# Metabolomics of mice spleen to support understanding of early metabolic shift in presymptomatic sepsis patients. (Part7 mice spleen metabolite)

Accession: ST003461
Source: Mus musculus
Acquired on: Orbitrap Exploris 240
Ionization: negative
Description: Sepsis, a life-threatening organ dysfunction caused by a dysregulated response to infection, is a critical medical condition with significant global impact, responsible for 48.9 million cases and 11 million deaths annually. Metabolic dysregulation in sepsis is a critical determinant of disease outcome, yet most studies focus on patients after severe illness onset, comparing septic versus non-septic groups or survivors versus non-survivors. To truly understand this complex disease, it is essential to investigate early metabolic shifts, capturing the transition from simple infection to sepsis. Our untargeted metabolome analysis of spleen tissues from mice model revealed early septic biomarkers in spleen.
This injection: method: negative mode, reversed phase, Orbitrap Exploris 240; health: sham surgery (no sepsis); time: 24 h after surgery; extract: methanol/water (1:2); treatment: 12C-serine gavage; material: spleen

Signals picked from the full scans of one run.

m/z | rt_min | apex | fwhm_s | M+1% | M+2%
619.767 | 8.72 | 5.2e4 | 42 | - | -
604.792 | 8.72 | 4.7e4 | 22 | - | -
608.736 | 8.72 | 3.9e4 | 7 | - | -
133.904 | 8.73 | 3.9e4 | 54 | - | -
102.934 | 8.74 | 7.8e4 | 22 | - | -
87.925 | 8.74 | 4.0e4 | 55 | - | -
656.715 | 8.75 | 8.0e4 | 46 | - | -
237.873 | 8.75 | 5.7e4 | 42 | - | -
372.901 | 8.75 | 3.7e4 | 7 | - | -
223.902 | 8.76 | 1.1e5 | 6 | - | -
324.908 | 8.77 | 3.6e4 | 9 | - | -
384.161 | 8.80 | 1.6e5 | 7 | 35 | -
542.247 | 8.80 | 9.6e4 | 3 | - | -
367.907 | 8.80 | 9.1e4 | 20 | - | -
146.966 | 8.80 | 8.5e4 | 26 | - | -
130.984 | 8.80 | 4.1e4 | 23 | - | -
305.870 | 8.80 | 3.8e4 | 5 | - | -
146.942 | 8.80 | 3.6e4 | 46 | - | -
657.161 | 8.81 | 2.8e5 | 3 | 27 | 29
540.233 | 8.81 | 2.7e5 | 3 | 34 | -
693.211 | 8.81 | 2.4e5 | 4 | 32 | 25
579.218 | 8.81 | 2.4e5 | 4 | 33 | -
876.530 | 8.81 | 2.3e5 | 3 | - | -
845.601 | 8.81 | 2.2e5 | 3 | 72 | -
559.177 | 8.81 | 2.2e5 | 4 | 42 | 40
569.206 | 8.81 | 2.1e5 | 5 | 49 | -
559.236 | 8.81 | 2.1e5 | 3 | - | -
615.268 | 8.81 | 1.8e5 | 5 | - | -
609.251 | 8.81 | 1.7e5 | 4 | - | -
552.234 | 8.81 | 1.7e5 | 3 | - | -
541.263 | 8.81 | 1.6e5 | 4 | - | -
421.227 | 8.81 | 1.6e5 | 5 | - | -
725.148 | 8.81 | 1.5e5 | 4 | - | -
255.929 | 8.81 | 1.5e5 | 5 | - | -
527.275 | 8.81 | 1.4e5 | 4 | 33 | -
554.233 | 8.81 | 1.4e5 | 4 | - | -
761.198 | 8.81 | 1.3e5 | 4 | 23 | -
470.288 | 8.81 | 1.2e5 | 3 | - | -
620.223 | 8.81 | 1.1e5 | 3 | - | -
544.204 | 8.81 | 1.1e5 | 3 | - | -
